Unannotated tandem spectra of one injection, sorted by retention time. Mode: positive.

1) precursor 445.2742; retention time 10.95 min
111.121  25
123.124  14
126.054  8
135.115  15
139.118  8
141.125  11
152.081  8
153.089  8
159.114  10
162.136  9
163.147  23
164.121  14
165.084  19
191.109  8
201.017  8
201.166  11
203.113  9
203.171  8
207.164  12
230.145  11
283.132  10
308.156  16
351.360  11
358.180  8
376.194  10
380.082  9
399.236  9
419.258  10
427.354  20
430.330  8
436.859  9
440.895  8
442.340  8
443.303  9
443.334  8
445.270  100

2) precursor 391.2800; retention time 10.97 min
116.970  7
134.107  8
144.004  4
145.090  9
157.108  11
158.988  5
165.976  8
174.988  9
180.932  7
182.992  6
184.070  10
185.132  9
188.110  6
191.143  7
194.069  5
205.035  5
206.046  6
208.102  8
209.015  5
232.057  5
248.303  5
260.031  4
278.010  8
280.009  6
306.120  8
317.138  6
318.172  8
330.811  8
343.012  10
383.361  4
385.755  7
389.176  10
389.225  7
389.271  15
389.341  7
391.278  100

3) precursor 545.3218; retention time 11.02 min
116.070  3
137.058  7
138.096  4
155.000  3
165.092  16
166.085  2
172.113  2
176.102  3
187.030  3
205.123  3
209.148  3
230.159  2
234.133  3
236.207  2
237.161  2
241.138  2
252.146  2
257.081  2
259.076  3
273.111  3
295.223  2
311.225  2
332.103  3
389.231  2
390.167  2
428.222  2
429.366  2
445.249  2
503.351  3
527.400  3
535.325  2
542.358  3
542.401  3
543.372  21
543.533  2
545.323  100

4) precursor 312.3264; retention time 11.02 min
85.103  12
105.068  11
121.103  14
147.115  6
158.959  12
185.045  9
247.239  8
256.274  21
265.254  12
283.916  6
301.031  8
310.123  6
310.269  5
310.308  27
312.330  100

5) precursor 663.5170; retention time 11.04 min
251.052  2
327.080  2
337.231  11
338.241  4
363.244  2
495.268  3
496.289  3
522.489  10
523.486  3
524.513  6
525.504  4
597.414  2
660.475  3
661.393  3
661.501  100
663.516  83

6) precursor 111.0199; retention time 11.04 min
88.005  100
89.002  22
97.009  96
100.017  59
106.010  40

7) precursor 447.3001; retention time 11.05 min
97.103  4
127.014  4
135.114  3
137.121  4
159.096  4
164.081  4
164.110  3
165.090  6
183.048  3
187.103  4
188.091  6
188.107  7
202.123  9
203.119  10
215.078  5
216.127  13
230.151  16
231.159  5
232.157  8
239.133  3
304.118  3
316.137  5
363.201  7
382.708  4
386.212  5
389.221  19
391.247  6
402.238  6
427.356  8
428.374  9
429.377  7
431.270  6
432.267  4
445.277  14
445.342  4
447.299  100

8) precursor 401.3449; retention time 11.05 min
84.086  84
109.064  74
109.102  45
119.085  71
121.078  74
139.085  82
151.936  58
159.113  45
175.978  45
176.969  66
177.163  74
178.968  95
179.147  63
183.120  89
185.129  68
201.165  58
210.141  79
215.182  68
221.083  50
228.976  50
229.198  66
238.000  63
239.175  63
247.124  68
289.223  58
289.287  61
327.260  55
339.184  39
340.217  53
353.240  53
368.766  55
383.183  55
383.337  66
399.260  47
399.317  100
399.375  50

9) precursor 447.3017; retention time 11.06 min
83.084  5
109.100  4
145.099  5
165.091  6
174.118  6
184.074  5
186.092  5
188.102  8
202.124  5
203.099  6
203.119  8
205.122  5
215.126  5
216.141  9
230.153  19
231.151  13
232.145  4
245.160  5
333.190  4
364.753  4
376.219  6
387.256  5
389.185  4
389.220  6
391.232  6
403.229  5
415.256  6
427.352  7
428.366  16
429.370  15
430.274  5
430.400  4
431.274  7
445.265  8
445.798  5
447.299  100

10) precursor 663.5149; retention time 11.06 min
177.055  3
180.959  2
211.150  2
252.265  5
262.224  2
264.132  2
270.290  2
312.305  3
337.242  5
338.239  3
363.251  3
364.243  3
383.142  4
439.205  3
455.319  2
495.253  8
506.492  3
507.496  4
522.490  29
523.495  13
523.986  2
524.499  8
551.337  6
597.410  5
598.407  3
607.392  4
616.335  2
616.385  3
619.383  3
635.674  3
660.450  7
660.499  2
661.312  3
661.396  7
661.504  100
663.516  96

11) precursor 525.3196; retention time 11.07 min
109.890  8
133.103  11
135.114  9
167.202  10
174.076  10
175.082  10
176.044  7
197.086  12
202.089  10
209.094  8
216.137  8
222.990  13
227.180  10
229.156  8
253.156  9
255.230  9
265.039  8
282.266  8
301.184  12
335.291  9
349.234  11
357.306  7
368.362  12
374.820  8
391.217  8
404.412  7
409.285  9
435.175  9
456.399  7
472.729  8
493.270  8
504.812  9
522.399  14
523.307  15
523.404  10
525.316  100

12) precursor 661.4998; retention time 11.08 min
99.024  5
165.087  3
167.140  4
205.102  4
215.184  4
250.245  3
256.131  3
273.179  3
279.186  3
333.163  4
351.225  4
355.025  4
363.257  8
377.355  3
407.234  4
491.329  3
495.248  4
496.278  4
506.493  5
506.669  4
522.484  36
523.495  7
524.507  4
535.324  3
540.320  4
541.394  3
551.319  5
553.309  4
597.420  4
658.411  4
658.476  5
658.657  3
659.390  5
659.450  7
659.597  5
661.500  100

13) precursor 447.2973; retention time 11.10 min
81.071  9
164.083  13
165.092  44
166.986  6
174.107  6
183.039  6
187.040  7
188.102  8
189.162  6
199.148  6
201.114  5
202.112  8
203.117  12
205.119  15
216.122  12
230.153  15
231.148  13
262.110  7
331.221  6
347.181  9
372.224  6
373.205  6
375.229  13
377.247  6
386.213  7
390.231  8
403.237  6
427.360  17
428.362  29
429.365  16
430.284  9
431.274  8
445.264  12
445.310  6
445.366  6
447.293  100

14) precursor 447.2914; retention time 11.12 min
93.070  4
103.049  2
109.100  3
146.028  2
161.093  3
165.093  5
182.052  2
187.038  2
188.036  2
188.109  3
189.046  3
203.122  5
203.178  2
206.042  2
215.129  3
216.133  4
218.156  3
228.132  3
230.165  2
231.149  5
235.202  2
249.138  3
297.128  2
306.672  2
387.254  2
389.232  3
391.225  3
399.280  3
427.348  5
428.363  17
429.367  2
430.270  4
432.281  2
438.249  2
445.274  7
447.288  100

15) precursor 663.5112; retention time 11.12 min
137.056  5
148.061  5
175.133  7
198.226  6
206.180  5
233.253  6
269.176  6
295.185  6
303.207  6
337.245  5
364.254  8
381.264  7
383.128  7
400.262  6
402.157  6
409.249  5
412.346  5
439.196  9
460.024  5
490.353  6
495.271  17
508.885  5
522.407  5
522.488  62
523.473  17
524.506  27
599.398  5
607.381  8
619.395  5
649.410  6
660.434  12
660.479  12
661.336  5
661.413  8
661.504  100
663.516  66

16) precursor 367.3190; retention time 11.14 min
123.114  4
151.114  3
163.112  4
194.199  4
199.163  5
201.945  3
213.160  3
217.199  4
220.965  3
223.260  2
225.185  3
279.119  4
297.264  3
305.258  5
318.166  8
323.274  3
331.301  5
336.193  3
342.780  4
348.722  3
361.204  5
365.126  6
365.249  3
365.277  7
365.315  13
367.316  100

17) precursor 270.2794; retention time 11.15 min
83.088  7
213.160  9
242.042  10
251.262  4
270.277  100

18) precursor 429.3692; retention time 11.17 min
109.062  4
112.118  4
119.083  3
137.096  12
147.119  4
151.152  4
165.063  4
165.091  100
166.093  19
173.096  6
174.092  4
177.022  4
179.100  6
187.150  4
188.109  6
202.131  4
205.125  5
207.139  5
218.118  4
219.219  6
221.187  4
249.209  4
253.198  4
258.902  4
263.277  5
311.042  4
367.299  5
383.234  4
401.298  4
405.236  5
410.352  7
411.371  6
427.166  4
427.305  5
427.358  56
429.372  17

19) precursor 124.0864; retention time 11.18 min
123.053  3
123.092  20
124.036  19
124.087  100

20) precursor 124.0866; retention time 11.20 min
116.970  10
124.087  100

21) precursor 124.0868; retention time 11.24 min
123.094  12
124.037  26
124.087  100

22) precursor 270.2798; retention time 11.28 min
83.049  8
145.105  15
184.099  6
185.022  7
209.089  7
225.096  7
252.247  9
270.281  100

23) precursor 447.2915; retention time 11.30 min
113.132  4
137.081  5
153.089  4
155.011  9
160.109  5
165.091  35
175.105  4
183.038  4
188.103  8
202.121  5
203.123  4
204.124  6
216.136  10
217.135  5
218.139  4
230.152  10
231.152  9
243.117  4
264.137  4
293.139  4
358.181  5
375.258  5
385.378  5
389.224  6
390.220  5
427.345  6
428.365  5
429.369  4
430.292  7
432.302  4
435.165  6
444.373  4
445.236  13
445.280  7
445.326  6
447.293  100

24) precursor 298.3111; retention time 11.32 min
107.087  11
111.115  13
161.129  10
176.114  12
177.164  5
203.140  12
210.195  9
215.184  12
230.191  11
252.144  10
281.136  11
282.159  17
298.308  100

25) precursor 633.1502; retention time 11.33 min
189.131  1
212.107  1
216.136  2
225.062  1
227.040  1
239.099  1
266.993  1
268.011  1
299.062  1
301.072  1
355.068  1
357.071  2
360.028  1
371.099  1
372.103  2
373.107  1
374.096  1
375.086  1
446.372  1
447.123  1
454.342  1
494.493  2
495.490  1
566.401  1
574.926  1
577.834  1
629.455  1
630.470  3
630.539  1
631.373  1
631.472  4
631.510  2
631.583  1
633.149  100

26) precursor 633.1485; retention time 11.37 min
97.016  1
205.097  1
216.133  3
217.148  1
223.061  3
225.054  2
255.887  1
257.163  1
265.205  1
285.016  2
298.087  1
318.107  1
335.218  1
336.300  1
354.156  1
354.815  1
357.071  2
358.096  1
364.304  1
372.094  2
373.100  2
442.161  1
447.117  3
494.494  4
522.177  1
545.476  1
616.473  1
623.008  1
629.422  1
629.468  1
630.404  2
630.479  1
631.359  1
631.454  9
633.149  100

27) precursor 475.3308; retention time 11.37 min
123.040  2
171.016  3
185.080  3
186.123  2
188.108  5
203.130  3
215.129  6
218.156  2
228.141  9
238.156  3
243.160  8
251.045  3
258.185  100
259.189  17
260.225  4
270.153  2
279.083  2
445.269  3
454.702  3
459.301  3
472.288  3
473.297  18
473.375  3
473.417  4
475.326  11

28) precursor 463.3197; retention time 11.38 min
81.066  37
90.960  70
93.069  42
97.063  67
122.100  65
127.114  74
128.018  53
135.118  51
141.151  60
163.034  49
163.058  56
177.991  51
184.051  44
212.904  42
215.029  56
218.148  65
232.127  40
244.171  40
252.144  49
265.128  58
278.239  44
283.189  40
289.134  37
305.183  70
331.304  65
365.709  63
400.244  79
415.321  49
415.359  42
416.177  51
419.247  44
421.309  51
425.189  42
433.184  58
433.326  60
461.366  100

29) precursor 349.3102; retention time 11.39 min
88.114  8
99.120  7
134.109  7
135.101  10
142.124  9
193.140  11
208.101  9
215.173  12
223.104  12
226.878  11
227.106  10
233.113  8
238.141  6
263.268  11
347.234  13
347.307  6
347.342  6
349.310  100

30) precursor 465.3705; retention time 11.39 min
105.074  3
121.104  3
139.038  3
149.135  2
180.023  2
198.986  4
228.101  3
228.975  3
229.070  4
242.157  3
300.240  2
311.257  2
326.181  2
332.178  2
335.223  2
339.178  3
341.246  3
354.186  3
366.376  3
402.335  2
404.244  3
411.325  5
417.163  3
421.277  3
428.352  2
430.365  3
433.280  3
433.340  8
435.363  2
454.294  3
460.546  3
461.675  3
462.422  2
463.258  8
463.350  81
465.371  100

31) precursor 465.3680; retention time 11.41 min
113.130  1
132.083  3
154.079  2
173.126  2
175.108  2
186.133  3
199.027  2
206.017  2
215.058  3
265.186  2
285.110  2
300.242  1
322.156  1
322.336  1
349.239  1
357.154  2
374.997  2
390.344  1
397.381  3
403.220  2
417.373  1
426.971  2
432.127  2
434.351  4
435.350  2
447.368  3
461.023  2
462.022  1
462.353  2
463.152  2
463.319  14
463.353  22
465.372  100

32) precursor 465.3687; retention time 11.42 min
149.143  2
168.145  2
172.115  1
179.140  2
189.056  2
205.060  2
210.046  1
218.039  2
222.035  1
223.062  1
235.134  1
237.169  1
297.208  1
311.776  1
330.179  2
330.241  1
340.183  1
341.197  1
347.231  1
349.188  2
380.218  2
391.717  1
401.667  2
434.346  2
435.359  1
437.306  1
444.024  2
449.387  2
458.769  1
462.349  1
463.212  1
463.249  1
463.320  17
463.359  33
463.547  1
465.369  100

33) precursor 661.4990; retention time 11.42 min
81.031  1
106.075  1
121.067  1
123.043  1
202.220  1
206.138  1
217.141  1
245.182  1
299.254  2
327.074  1
335.140  1
338.349  1
350.175  1
364.113  1
364.326  1
383.148  2
397.260  2
415.245  1
435.346  1
437.537  1
438.212  1
519.387  1
521.126  1
538.394  1
556.432  1
595.477  1
620.423  1
635.440  1
642.545  1
658.462  4
658.512  2
659.345  2
659.481  5
661.501  100

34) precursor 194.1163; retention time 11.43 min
112.079  8
125.105  12
135.046  18
152.085  12
185.973  5
194.117  100

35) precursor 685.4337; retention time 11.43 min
97.103  4
117.090  3
120.082  3
139.080  4
165.028  3
171.093  4
192.990  4
204.090  3
232.136  3
245.150  4
259.208  4
262.235  3
264.264  3
268.166  3
281.241  5
310.187  3
311.193  3
329.112  3
353.247  3
358.286  3
361.229  5
373.110  5
383.248  3
480.331  5
487.329  4
508.492  3
527.380  3
541.282  3
598.517  3
664.509  3
665.458  3
667.447  4
677.975  3
682.461  6
683.476  13
685.437  100

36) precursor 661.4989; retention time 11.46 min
126.136  1
345.196  1
495.278  1
551.322  1
658.473  2
659.485  3
661.501  100

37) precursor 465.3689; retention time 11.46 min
123.114  2
145.045  1
164.029  1
187.034  3
194.012  2
195.028  2
209.968  2
216.104  2
219.160  1
261.033  2
264.050  1
271.047  1
273.177  2
294.307  2
298.018  2
311.254  2
330.246  2
340.193  4
350.235  1
350.343  1
392.188  3
397.942  1
404.046  1
409.222  1
419.359  1
431.374  3
433.322  2
435.289  1
435.364  7
436.363  1
447.383  2
460.146  1
462.409  1
463.353  30
463.396  4
465.369  100

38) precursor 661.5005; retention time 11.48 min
87.043  1
165.130  2
166.131  2
177.029  1
204.070  1
205.157  1
206.086  1
206.988  1
214.123  1
277.220  1
283.857  1
299.254  1
315.043  1
337.218  1
339.297  1
349.274  1
383.081  1
383.305  1
426.312  1
439.159  1
439.203  1
518.480  1
524.272  1
607.409  1
625.247  1
625.934  1
626.841  2
641.532  2
651.767  1
658.422  1
658.478  2
658.530  1
659.256  1
659.488  6
659.548  1
661.499  100

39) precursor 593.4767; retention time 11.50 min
118.086  4
124.006  2
135.969  3
162.907  3
165.097  3
166.092  3
177.053  3
228.140  2
233.223  3
237.210  4
261.228  3
279.235  6
286.118  3
294.116  3
295.110  3
296.217  2
302.142  3
312.205  3
321.245  5
325.214  3
546.400  3
548.421  3
555.403  3
572.338  3
576.509  3
578.486  3
578.513  3
590.332  3
590.386  5
590.426  8
590.555  3
591.354  7
591.420  8
591.460  11
591.546  4
593.474  100

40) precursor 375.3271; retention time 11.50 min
97.103  9
123.044  100
199.999  8
239.119  9
253.196  13
284.828  9
295.196  16
302.850  10
337.701  10
373.208  9
375.322  83

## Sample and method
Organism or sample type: Mus musculus
MS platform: maXis
Preparation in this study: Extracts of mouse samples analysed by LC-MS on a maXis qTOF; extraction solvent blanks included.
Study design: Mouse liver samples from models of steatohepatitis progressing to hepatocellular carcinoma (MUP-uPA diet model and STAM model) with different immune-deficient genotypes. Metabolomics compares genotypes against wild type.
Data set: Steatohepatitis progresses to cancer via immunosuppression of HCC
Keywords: HCC, NAFLD, NASH
